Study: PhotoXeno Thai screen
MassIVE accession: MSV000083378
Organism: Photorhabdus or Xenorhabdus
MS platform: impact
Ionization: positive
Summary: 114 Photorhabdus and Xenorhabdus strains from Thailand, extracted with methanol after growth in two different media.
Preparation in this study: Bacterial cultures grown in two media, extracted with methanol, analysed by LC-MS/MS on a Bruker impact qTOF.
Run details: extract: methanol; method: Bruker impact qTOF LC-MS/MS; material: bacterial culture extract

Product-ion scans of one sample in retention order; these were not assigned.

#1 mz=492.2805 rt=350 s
102.067 / 1718
124.080 / 1516
133.085 / 10000
144.076 / 3442
146.094 / 755
155.097 / 1133
166.090 / 2720
177.113 / 4834
188.103 / 4260
210.117 / 1819
221.138 / 1051
232.129 / 1837
257.128 / 749
279.110 / 2178
331.131 / 762
483.282 / 2316
483.782 / 2310
490.229 / 762

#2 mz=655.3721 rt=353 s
95.048 / 489
111.044 / 485
131.070 / 589
133.085 / 10000
134.089 / 681
155.070 / 490
175.096 / 535
177.112 / 3555
195.123 / 734
199.097 / 534
221.139 / 706
239.149 / 746
243.123 / 600
283.175 / 880
287.149 / 721
327.201 / 714
331.176 / 612
375.202 / 471

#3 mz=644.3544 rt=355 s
120.079 / 1515
131.070 / 1870
132.066 / 1113
133.085 / 10000
177.112 / 2830
199.095 / 1159
232.133 / 2211
243.121 / 1082
287.149 / 1484
385.172 / 1870
393.210 / 1715
435.293 / 3059
481.256 / 1761
560.811 / 1190
569.311 / 1299
633.871 / 1221
640.333 / 1608
640.856 / 1252

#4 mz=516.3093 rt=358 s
102.067 / 3101
111.071 / 360
120.080 / 450
124.080 / 2434
131.070 / 542
133.085 / 10000
134.089 / 523
146.094 / 1173
155.098 / 2734
168.106 / 363
175.097 / 405
177.112 / 5234
199.126 / 1729
221.138 / 2546
226.154 / 590
243.152 / 1370
254.150 / 514
265.165 / 978

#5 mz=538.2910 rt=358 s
102.066 / 278
124.080 / 198
133.085 / 1605
144.076 / 402
150.058 / 181
155.098 / 321
166.089 / 493
177.112 / 734
188.103 / 252
210.117 / 231
221.138 / 225
232.129 / 283
254.141 / 175
268.099 / 208
527.304 / 255
535.822 / 259
536.312 / 168
538.296 / 10000

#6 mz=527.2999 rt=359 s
117.090 / 660
133.085 / 10000
144.076 / 6343
155.098 / 1050
166.089 / 6577
177.112 / 3862
188.103 / 4285
199.126 / 646
210.116 / 1763
221.137 / 1202
232.129 / 2408
243.151 / 850
254.143 / 2247
276.156 / 803
290.084 / 1159
445.176 / 618
525.283 / 627
527.305 / 803

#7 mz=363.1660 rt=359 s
105.032 / 1449
120.080 / 5610
121.082 / 640
132.065 / 10000
133.068 / 530
170.084 / 854
183.092 / 816
184.099 / 457
196.112 / 1628
198.116 / 381
200.107 / 380
204.138 / 2900
211.122 / 3506
212.129 / 1680
244.121 / 783
317.165 / 5537
318.169 / 1288
363.170 / 6714

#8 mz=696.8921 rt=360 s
111.043 / 532
113.059 / 591
131.070 / 819
133.085 / 10000
134.089 / 713
175.097 / 670
177.112 / 3708
195.123 / 530
221.138 / 923
239.149 / 710
243.123 / 506
283.175 / 652
287.148 / 656
327.202 / 646
331.175 / 565
371.228 / 536
375.201 / 479
415.253 / 442

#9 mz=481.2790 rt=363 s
113.060 / 501
124.080 / 456
131.070 / 528
133.085 / 10000
155.070 / 533
177.112 / 3772
195.123 / 811
199.124 / 533
221.138 / 922
239.148 / 959
243.123 / 470
283.175 / 838
287.149 / 523
327.201 / 817
371.228 / 690
415.254 / 754
459.280 / 515
481.283 / 1109

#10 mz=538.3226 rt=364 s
102.066 / 1345
124.080 / 1092
131.070 / 608
133.086 / 10000
134.089 / 845
155.099 / 1427
175.096 / 701
177.112 / 5015
199.126 / 1267
221.138 / 1329
265.165 / 701
268.100 / 737
271.143 / 1464
287.148 / 582
349.180 / 696
393.207 / 572
437.237 / 963
523.262 / 701

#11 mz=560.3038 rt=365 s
102.066 / 2120
111.072 / 367
124.080 / 2058
131.070 / 560
133.085 / 10000
134.089 / 528
146.093 / 1710
155.098 / 2969
168.107 / 572
175.096 / 385
177.112 / 5259
199.125 / 1846
221.137 / 2019
243.151 / 1323
265.164 / 837
469.258 / 888
560.310 / 1180

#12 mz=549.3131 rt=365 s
133.085 / 3098
134.088 / 312
144.076 / 558
177.112 / 1229
188.104 / 459
221.137 / 312
305.156 / 536
349.184 / 396
393.210 / 411
437.233 / 413
481.261 / 754
525.285 / 640
545.287 / 688
545.621 / 1022
545.959 / 602
547.292 / 10000
547.627 / 7490

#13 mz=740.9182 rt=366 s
113.059 / 440
131.070 / 694
133.085 / 10000
134.089 / 725
137.059 / 447
175.096 / 677
177.112 / 4019
195.123 / 513
221.138 / 991
239.148 / 652
243.123 / 555
265.164 / 481
283.175 / 768
287.148 / 626
327.202 / 660
331.175 / 488
371.228 / 632
419.226 / 500

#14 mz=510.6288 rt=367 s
113.059 / 574
131.070 / 511
133.085 / 10000
134.089 / 634
155.070 / 450
155.098 / 684
175.096 / 590
177.112 / 4009
195.122 / 662
221.138 / 859
239.148 / 702
283.174 / 711
327.201 / 791
371.228 / 621
382.180 / 2571
383.181 / 495
415.254 / 615
459.278 / 532

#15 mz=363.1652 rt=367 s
105.033 / 2487
132.064 / 2411
141.069 / 1709
144.044 / 564
155.071 / 449
156.080 / 435
158.096 / 3076
170.085 / 696
183.091 / 781
196.112 / 1322
204.139 / 729
211.123 / 7808
212.130 / 3223
213.134 / 771
299.155 / 410
317.165 / 8096
318.168 / 1720
363.170 / 10000

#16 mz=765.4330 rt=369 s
113.059 / 589
131.070 / 749
133.085 / 10000
134.089 / 702
175.097 / 557
177.112 / 3840
219.123 / 471
221.138 / 965
239.149 / 518
265.164 / 436
283.175 / 667
287.147 / 548
327.202 / 706
331.175 / 618
363.171 / 992
371.228 / 576
375.202 / 434
407.161 / 627

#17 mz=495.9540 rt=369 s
131.117 / 474
133.086 / 3008
177.112 / 1102
185.129 / 1561
221.139 / 477
239.150 / 424
256.202 / 543
257.161 / 412
275.171 / 541
284.197 / 1067
335.746 / 528
383.265 / 581
388.255 / 970
487.323 / 481
491.837 / 6284
492.339 / 10000
492.840 / 3289
493.341 / 1152

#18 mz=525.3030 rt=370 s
111.043 / 522
113.059 / 519
131.070 / 740
133.085 / 10000
134.088 / 724
155.070 / 495
155.099 / 424
175.097 / 606
177.112 / 4075
195.122 / 585
221.139 / 1071
239.149 / 701
283.176 / 702
327.201 / 660
371.228 / 580
415.254 / 584
459.281 / 499
525.310 / 1326

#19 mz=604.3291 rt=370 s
102.066 / 2261
117.090 / 624
124.080 / 2661
131.069 / 464
133.085 / 10000
134.088 / 504
146.093 / 1104
155.098 / 3037
168.107 / 434
175.096 / 461
177.112 / 5259
199.125 / 2052
221.138 / 2402
243.151 / 1281
265.164 / 839
309.190 / 377
385.146 / 493
604.336 / 3650

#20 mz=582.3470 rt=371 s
102.067 / 912
124.081 / 1104
131.071 / 945
133.085 / 10000
134.090 / 699
155.098 / 1825
175.096 / 781
177.112 / 5762
199.126 / 1208
207.112 / 994
221.137 / 2098
225.124 / 814
265.165 / 923
349.182 / 1055
399.775 / 973
437.234 / 885
579.965 / 721
580.305 / 1077

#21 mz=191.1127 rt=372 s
107.059 / 503
108.080 / 646
118.064 / 691
135.091 / 1250
163.087 / 10000
164.090 / 1018

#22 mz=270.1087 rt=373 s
105.032 / 326
128.068 / 305
135.091 / 347
163.087 / 5317
164.090 / 609
191.118 / 10000
192.121 / 1328
212.107 / 362
228.102 / 843
229.109 / 374
256.097 / 1028

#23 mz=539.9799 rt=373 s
113.059 / 469
131.070 / 652
133.085 / 10000
134.089 / 690
155.099 / 584
175.097 / 498
177.112 / 4060
195.123 / 497
221.138 / 984
239.149 / 604
265.164 / 395
283.176 / 692
327.203 / 553
371.228 / 698
415.255 / 557
459.281 / 491
503.307 / 460
539.986 / 1407

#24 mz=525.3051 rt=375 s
111.044 / 704
113.058 / 881
133.085 / 10000
134.087 / 990
160.044 / 563
177.113 / 4048
178.115 / 823
195.123 / 1527
199.125 / 735
221.138 / 1537
239.148 / 776
248.131 / 698
283.176 / 709
415.257 / 724
459.282 / 1136
522.188 / 589
523.293 / 583
525.302 / 2001

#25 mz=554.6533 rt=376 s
113.059 / 516
131.069 / 719
133.086 / 10000
134.089 / 679
155.069 / 508
155.099 / 556
175.097 / 485
177.112 / 3669
195.123 / 550
221.139 / 1182
239.149 / 659
283.175 / 493
327.202 / 862
371.228 / 511
415.254 / 709
459.280 / 547
503.307 / 535
554.660 / 1461

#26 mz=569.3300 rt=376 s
99.043 / 445
113.059 / 513
131.070 / 613
133.085 / 10000
134.089 / 562
155.070 / 498
155.099 / 621
175.096 / 518
177.112 / 3875
195.123 / 582
221.138 / 941
239.149 / 560
265.164 / 474
283.177 / 561
327.204 / 526
371.229 / 599
415.253 / 526
569.332 / 1216

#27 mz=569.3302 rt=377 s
113.059 / 411
131.069 / 592
133.085 / 10000
134.089 / 571
155.099 / 486
175.097 / 687
177.112 / 4167
195.123 / 592
219.122 / 399
221.138 / 1054
239.149 / 441
265.164 / 424
283.175 / 716
327.201 / 812
371.228 / 533
415.255 / 628
459.278 / 641
569.337 / 1720

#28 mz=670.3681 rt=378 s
102.067 / 1259
124.080 / 1096
133.085 / 5962
144.076 / 764
146.092 / 532
155.098 / 1531
166.090 / 645
168.107 / 393
177.112 / 2900
188.104 / 500
199.125 / 870
210.116 / 464
221.139 / 1261
243.152 / 440
419.157 / 602
667.896 / 627
668.399 / 471
670.375 / 10000

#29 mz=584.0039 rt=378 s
113.059 / 522
131.070 / 508
133.085 / 10000
134.089 / 567
155.070 / 598
155.099 / 629
175.096 / 629
177.112 / 4050
195.122 / 533
221.138 / 945
239.150 / 472
265.165 / 454
283.176 / 445
327.200 / 533
371.227 / 612
415.254 / 415
459.281 / 469
584.012 / 1202

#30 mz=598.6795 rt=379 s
124.080 / 351
131.069 / 453
133.085 / 10000
134.088 / 743
144.077 / 410
155.070 / 548
166.090 / 384
175.096 / 433
177.112 / 4497
219.121 / 370
221.139 / 835
265.165 / 469
283.176 / 527
327.201 / 540
371.229 / 537
415.256 / 398
481.263 / 439
503.308 / 420

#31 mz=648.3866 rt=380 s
102.067 / 1005
124.080 / 1350
131.069 / 757
132.065 / 1178
133.085 / 10000
144.077 / 630
155.098 / 1958
168.106 / 668
177.112 / 4285
199.124 / 1305
221.138 / 1373
243.151 / 1103
265.164 / 757
419.157 / 1080
437.236 / 878
481.261 / 668
605.994 / 945
606.660 / 720

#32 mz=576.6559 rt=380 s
113.058 / 933
133.085 / 10000
134.089 / 690
166.088 / 754
177.112 / 3950
221.140 / 1221
254.144 / 870
283.176 / 697
327.202 / 812
371.229 / 761
437.239 / 787
459.277 / 927
503.307 / 588
569.307 / 997
574.303 / 825
574.639 / 569
574.804 / 793
575.010 / 633

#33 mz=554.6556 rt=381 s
102.066 / 1293
124.079 / 928
131.069 / 839
133.085 / 10000
134.088 / 1036
144.076 / 958
146.026 / 1481
146.094 / 987
155.100 / 1323
160.042 / 1007
175.095 / 819
177.111 / 4048
195.122 / 859
199.125 / 1125
221.137 / 1846
265.165 / 1036
552.296 / 1995
552.806 / 1145

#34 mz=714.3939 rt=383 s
102.067 / 698
117.091 / 330
124.080 / 511
133.085 / 4233
144.076 / 573
155.099 / 764
166.089 / 854
177.112 / 2053
188.104 / 528
199.126 / 471
210.116 / 485
221.139 / 1042
232.127 / 401
243.153 / 413
265.165 / 433
711.921 / 996
712.425 / 519
714.400 / 10000

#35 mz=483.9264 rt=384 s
102.067 / 3274
124.080 / 3083
133.085 / 10000
134.088 / 849
144.077 / 5576
146.094 / 2107
155.098 / 2654
166.090 / 5391
177.112 / 4954
188.104 / 4019
199.125 / 1703
210.117 / 2300
221.139 / 2283
232.129 / 2039
243.149 / 1064
254.143 / 1063
482.262 / 894
483.931 / 9507

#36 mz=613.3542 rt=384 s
113.059 / 667
131.071 / 491
133.085 / 10000
134.088 / 508
155.099 / 699
175.095 / 523
177.112 / 5361
178.114 / 787
199.125 / 542
221.138 / 1931
239.148 / 519
265.165 / 887
283.175 / 608
327.201 / 614
349.152 / 696
371.230 / 491
415.254 / 813
459.278 / 660

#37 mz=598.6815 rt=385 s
117.090 / 906
131.071 / 835
133.085 / 10000
134.090 / 701
157.085 / 617
175.095 / 720
177.113 / 3953
199.125 / 737
221.138 / 1847
239.150 / 626
243.150 / 586
265.166 / 995
349.152 / 1013
363.166 / 861
371.228 / 781
381.181 / 986
415.254 / 728
596.322 / 1483

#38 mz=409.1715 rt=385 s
105.033 / 10000
120.080 / 1898
133.033 / 1238
144.082 / 1350
172.078 / 1956
182.060 / 1561
196.093 / 1547
200.107 / 1322
236.106 / 1196
239.119 / 1898
246.076 / 1168
249.156 / 1111
257.122 / 1406
276.137 / 1224
295.163 / 3572
363.167 / 1926
365.188 / 1111
407.202 / 1196

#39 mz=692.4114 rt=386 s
120.082 / 934
124.080 / 2896
131.070 / 1028
133.085 / 10000
144.077 / 812
155.097 / 1664
166.089 / 934
177.112 / 3044
199.125 / 961
221.137 / 1841
309.188 / 798
349.155 / 1339
363.169 / 1272
367.130 / 798
377.149 / 866
381.180 / 812
419.157 / 1394
690.325 / 920

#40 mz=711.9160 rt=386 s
102.066 / 1030
124.080 / 1176
131.069 / 1296
133.086 / 10000
134.088 / 999
146.094 / 1542
155.099 / 2712
177.113 / 4438
199.125 / 1744
210.118 / 809
221.139 / 2231
235.076 / 803
243.151 / 834
354.240 / 992
363.171 / 3604
364.173 / 1428
381.112 / 778
381.179 / 1927

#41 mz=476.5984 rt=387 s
102.066 / 3438
111.072 / 525
124.080 / 3394
131.069 / 411
133.085 / 10000
146.093 / 2291
155.099 / 3877
168.106 / 767
177.112 / 5986
199.125 / 2322
221.139 / 2847
243.151 / 1201
265.164 / 903
309.193 / 449
344.092 / 1390
442.133 / 696
456.147 / 434
474.158 / 3303

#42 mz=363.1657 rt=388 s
103.053 / 1017
104.049 / 1982
105.032 / 2581
120.080 / 823
128.069 / 1124
130.086 / 2773
133.031 / 1533
144.044 / 1196
158.060 / 915
218.119 / 1099
234.091 / 10000
235.094 / 930
235.124 / 2034
236.107 / 2734
275.138 / 1047
290.082 / 838
319.182 / 843
361.213 / 986

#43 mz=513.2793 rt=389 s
102.066 / 2002
124.080 / 2876
133.085 / 9028
144.076 / 4102
146.093 / 1523
155.099 / 2400
166.090 / 4624
177.112 / 6240
188.103 / 3665
199.125 / 1560
210.116 / 2136
221.138 / 3025
232.130 / 1930
243.151 / 797
254.142 / 1493
265.164 / 750
511.621 / 798
513.282 / 10000

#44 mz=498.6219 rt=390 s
102.066 / 1920
124.080 / 1705
133.085 / 10000
144.076 / 2932
146.093 / 1831
155.098 / 2264
166.090 / 3293
168.107 / 963
177.112 / 4233
188.103 / 2539
199.125 / 1558
210.119 / 1522
221.138 / 2122
232.131 / 1321
243.151 / 971
254.143 / 1245
281.102 / 1526
495.269 / 1003

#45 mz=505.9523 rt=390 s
102.067 / 3853
111.072 / 636
117.090 / 420
124.080 / 3293
133.085 / 10000
134.088 / 534
146.093 / 2158
155.099 / 4236
168.107 / 871
177.112 / 6709
178.115 / 411
190.121 / 386
199.125 / 2861
221.138 / 3596
243.152 / 1779
265.165 / 1169
287.177 / 371
309.191 / 469

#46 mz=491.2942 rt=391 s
102.066 / 3081
124.079 / 2683
131.070 / 1053
133.085 / 10000
146.094 / 1703
155.099 / 2839
161.092 / 734
177.112 / 6992
178.114 / 762
199.126 / 2218
221.139 / 3418
243.152 / 1798
265.164 / 1619
281.100 / 1177
285.160 / 2107
360.156 / 594
447.259 / 712
489.232 / 980

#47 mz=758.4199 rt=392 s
102.066 / 1285
120.078 / 463
124.080 / 1157
133.085 / 10000
155.099 / 2059
161.118 / 511
175.094 / 479
177.113 / 4302
199.125 / 1133
221.139 / 1708
239.153 / 511
243.149 / 854
265.163 / 742
314.136 / 615
380.125 / 615
420.089 / 471
521.253 / 1110
758.426 / 2219

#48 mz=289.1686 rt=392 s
105.032 / 2925
115.054 / 2240
118.064 / 7603
119.048 / 4136
121.082 / 2534
130.065 / 4153
144.044 / 6392
146.059 / 10000
158.060 / 2068
174.054 / 3623
186.090 / 2021
194.095 / 2224
196.111 / 3000
218.097 / 2830
241.169 / 2566
242.100 / 2115
246.092 / 2302
289.172 / 3328

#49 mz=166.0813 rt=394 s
96.061 / 344
103.053 / 8325
104.048 / 469
105.044 / 594
107.050 / 760
115.054 / 5210
116.049 / 531
117.067 / 333
118.041 / 521
118.072 / 417
120.080 / 10000
121.082 / 1395
122.060 / 365
122.086 / 396
123.007 / 385
141.058 / 458
142.065 / 1198
149.941 / 365

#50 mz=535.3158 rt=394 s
102.066 / 2817
117.090 / 409
124.080 / 3328
131.070 / 417
133.085 / 10000
134.089 / 412
144.077 / 427
146.093 / 1948
155.098 / 4072
166.090 / 470
168.107 / 919
177.112 / 6426
188.103 / 488
199.125 / 2896
221.139 / 3433
243.151 / 1821
265.165 / 1410
309.190 / 482

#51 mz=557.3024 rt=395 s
102.066 / 395
124.080 / 357
133.085 / 2043
144.076 / 1247
155.098 / 327
166.090 / 1333
177.112 / 1102
188.103 / 983
199.124 / 331
210.116 / 621
221.139 / 347
232.129 / 590
305.127 / 699
549.980 / 470
550.315 / 345
555.303 / 659
555.653 / 1084
557.308 / 10000

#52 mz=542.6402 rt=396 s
102.066 / 2634
124.080 / 3184
133.085 / 10000
144.076 / 4355
146.093 / 2056
155.099 / 2656
166.090 / 5215
177.112 / 6562
188.103 / 3879
199.125 / 2339
210.116 / 2317
221.138 / 2683
232.129 / 2140
254.142 / 1876
265.165 / 1168
282.110 / 1515
291.113 / 1304
542.634 / 2678

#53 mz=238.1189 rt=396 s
103.053 / 2800
104.049 / 4712
105.032 / 10000
106.035 / 4578
118.065 / 1866
119.048 / 4578
119.072 / 2489
120.077 / 3379
121.083 / 1912
129.071 / 2000
130.064 / 2932
132.047 / 2089
144.046 / 2000
157.040 / 2666
178.074 / 1912
194.095 / 1689
196.115 / 1777
233.081 / 2356

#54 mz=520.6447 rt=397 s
102.066 / 316
124.079 / 499
133.086 / 2155
146.093 / 729
155.099 / 792
177.113 / 1257
199.127 / 325
221.138 / 794
270.113 / 4568
271.117 / 646
272.126 / 10000
273.129 / 1429

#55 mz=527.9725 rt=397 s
102.067 / 887
124.079 / 652
133.085 / 2001
146.093 / 585
155.098 / 708
166.089 / 779
177.113 / 1271
188.102 / 592
199.125 / 305
210.115 / 619
221.138 / 931
270.113 / 615
271.114 / 328
281.099 / 10000
282.109 / 6279
283.114 / 1066
525.286 / 305
526.204 / 305

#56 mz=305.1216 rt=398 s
115.054 / 4465
120.079 / 3398
141.067 / 2944
144.046 / 3140
156.079 / 3074
166.064 / 3850
167.072 / 5986
170.059 / 4143
197.030 / 3140
212.051 / 4724
227.119 / 4077
234.090 / 3818
258.059 / 10000
261.138 / 3916
277.110 / 5176
288.102 / 3591
290.116 / 3398
302.163 / 2847

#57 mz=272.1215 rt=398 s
103.054 / 3020
104.048 / 3726
105.031 / 3821
120.079 / 4434
130.087 / 3584
131.047 / 3350
144.043 / 4341
144.080 / 6792
167.073 / 8818
182.097 / 10000
183.099 / 3208
194.098 / 4058
197.116 / 2925
210.094 / 5518
226.087 / 3442
228.084 / 6699
269.200 / 4292
270.113 / 4622

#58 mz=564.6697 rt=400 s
102.067 / 2788
117.090 / 457
124.080 / 2913
131.070 / 574
133.085 / 10000
146.093 / 2247
155.099 / 3953
168.107 / 956
175.098 / 406
177.112 / 6387
178.115 / 544
190.120 / 488
199.125 / 2822
221.139 / 3633
243.152 / 2068
265.165 / 1775
287.177 / 482
309.191 / 498

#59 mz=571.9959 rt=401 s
102.067 / 2568
124.080 / 2462
133.085 / 10000
144.076 / 3179
146.094 / 1702
155.099 / 2852
166.090 / 3015
168.108 / 1276
175.097 / 627
177.112 / 6309
188.103 / 3206
199.125 / 2369
210.116 / 1929
221.138 / 2632
232.129 / 1605
254.142 / 867
257.815 / 784
265.164 / 1087

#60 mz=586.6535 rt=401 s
102.066 / 2778
124.080 / 2397
133.085 / 10000
144.076 / 4221
146.093 / 2435
155.099 / 2321
166.090 / 4514
177.112 / 6021
188.103 / 3540
199.125 / 1780
210.117 / 2296
221.138 / 3174
232.130 / 1719
243.150 / 1263
254.142 / 1571
265.164 / 1072
276.155 / 1039
586.659 / 4548

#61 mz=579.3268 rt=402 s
102.066 / 2603
117.090 / 623
124.080 / 2727
133.085 / 10000
134.089 / 465
144.077 / 540
146.093 / 2352
155.099 / 3484
168.107 / 986
177.112 / 6934
190.119 / 421
199.126 / 2556
221.138 / 3862
243.152 / 2239
265.164 / 1279
287.178 / 631
302.082 / 811
309.191 / 467

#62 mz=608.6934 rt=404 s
102.066 / 2830
117.090 / 704
124.080 / 2729
133.085 / 10000
144.076 / 776
146.093 / 1884
155.099 / 3533
166.090 / 829
168.107 / 920
175.096 / 609
177.112 / 6978
188.103 / 807
199.125 / 2966
221.138 / 3826
232.130 / 652
243.152 / 2316
265.165 / 2012
309.191 / 787

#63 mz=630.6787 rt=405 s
102.066 / 703
117.090 / 299
124.080 / 719
133.085 / 3281
144.077 / 1327
146.093 / 581
155.099 / 549
166.090 / 1810
177.112 / 1931
188.103 / 1472
199.125 / 499
210.116 / 1085
221.138 / 987
232.129 / 812
254.142 / 677
276.156 / 404
629.032 / 1182
630.685 / 10000

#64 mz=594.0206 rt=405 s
102.066 / 2944
117.091 / 556
124.080 / 2747
133.085 / 10000
134.088 / 651
144.076 / 567
146.093 / 2656
155.098 / 3970
166.090 / 441
168.107 / 929
177.112 / 6753
190.120 / 497
199.125 / 3660
221.138 / 4165
243.151 / 2308
265.166 / 1860
287.177 / 567
309.193 / 584

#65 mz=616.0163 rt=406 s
102.067 / 2496
124.080 / 2986
133.085 / 10000
144.076 / 3005
146.093 / 1487
155.099 / 2115
166.090 / 3630
177.112 / 5405
188.103 / 3660
199.125 / 2130
210.116 / 2308
221.139 / 2844
232.129 / 1594
243.151 / 1368
254.142 / 2306
265.165 / 1376
276.158 / 1125
616.013 / 3333

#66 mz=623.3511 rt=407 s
102.066 / 2871
117.090 / 585
124.080 / 3657
131.070 / 859
133.085 / 10000
144.076 / 577
146.093 / 2301
155.098 / 3982
166.090 / 639
168.107 / 1273
177.112 / 7124
188.103 / 613
199.125 / 2966
221.138 / 4014
232.130 / 548
243.152 / 2260
265.165 / 2024
309.192 / 833

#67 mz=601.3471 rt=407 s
102.067 / 2129
123.060 / 1965
124.080 / 3198
133.086 / 10000
144.077 / 3086
146.092 / 1838
155.099 / 3286
166.089 / 1776
177.113 / 7305
188.103 / 2847
210.117 / 1788
221.136 / 2091
232.130 / 2355
243.152 / 1561
249.105 / 1587
272.125 / 1599
350.160 / 1486
354.133 / 1284

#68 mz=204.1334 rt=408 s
105.033 / 3938
115.052 / 10000
116.048 / 3999
120.078 / 3813
121.089 / 4126
127.054 / 2876
128.061 / 7437
129.069 / 8125
130.063 / 3062
130.077 / 2375
132.080 / 2749
140.050 / 2500
141.069 / 3062
143.075 / 2937
154.064 / 2876
155.062 / 3125
156.082 / 8999
176.052 / 2500

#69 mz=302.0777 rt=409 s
104.048 / 9517
105.034 / 3635
105.052 / 2358
117.070 / 2529
143.059 / 4915
144.081 / 4460
154.063 / 2386
166.066 / 3779
167.072 / 7300
168.081 / 3125
188.084 / 2727
199.044 / 2472
212.053 / 5625
214.068 / 5371
258.059 / 10000
258.084 / 3635
286.055 / 2783
288.140 / 2756

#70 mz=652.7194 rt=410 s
102.066 / 2261
117.090 / 803
124.080 / 2729
133.085 / 10000
144.076 / 630
146.093 / 2128
155.099 / 3232
166.090 / 1146
168.107 / 1064
177.112 / 6782
188.103 / 847
190.120 / 641
199.125 / 2759
210.117 / 564
221.139 / 3660
243.151 / 2056
265.164 / 1741
309.191 / 791

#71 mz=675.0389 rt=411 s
102.066 / 1087
124.080 / 1454
133.085 / 6683
144.076 / 2943
155.099 / 1252
166.090 / 3464
168.107 / 722
177.113 / 3777
188.103 / 2928
210.117 / 1744
221.138 / 1464
232.129 / 2010
243.151 / 764
254.142 / 1480
276.155 / 830
673.056 / 1433
673.391 / 1276
675.045 / 10000

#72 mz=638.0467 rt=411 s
102.067 / 2076
124.080 / 3411
131.071 / 627
133.085 / 10000
146.093 / 2123
155.099 / 2717
166.089 / 674
168.106 / 1012
175.094 / 681
177.112 / 6606
190.119 / 759
199.125 / 2529
221.138 / 3013
243.152 / 1899
261.160 / 1262
265.165 / 1971
314.166 / 660
392.254 / 1676

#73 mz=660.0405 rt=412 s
102.067 / 1428
124.080 / 2910
133.085 / 10000
144.076 / 3423
146.093 / 2622
155.099 / 1667
166.090 / 4175
168.108 / 1248
177.112 / 6611
188.103 / 3438
199.125 / 2808
210.117 / 2869
221.138 / 3535
232.129 / 2881
243.151 / 2661
254.143 / 2061
265.164 / 1324
660.036 / 5415

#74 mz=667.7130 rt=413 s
102.066 / 2279
117.089 / 816
124.080 / 2598
131.070 / 723
133.085 / 10000
146.094 / 2588
155.099 / 3440
166.090 / 632
168.107 / 1035
177.112 / 6528
188.103 / 727
199.125 / 3179
221.138 / 4255
243.151 / 2058
265.165 / 2002
287.177 / 822
309.190 / 751
392.255 / 869
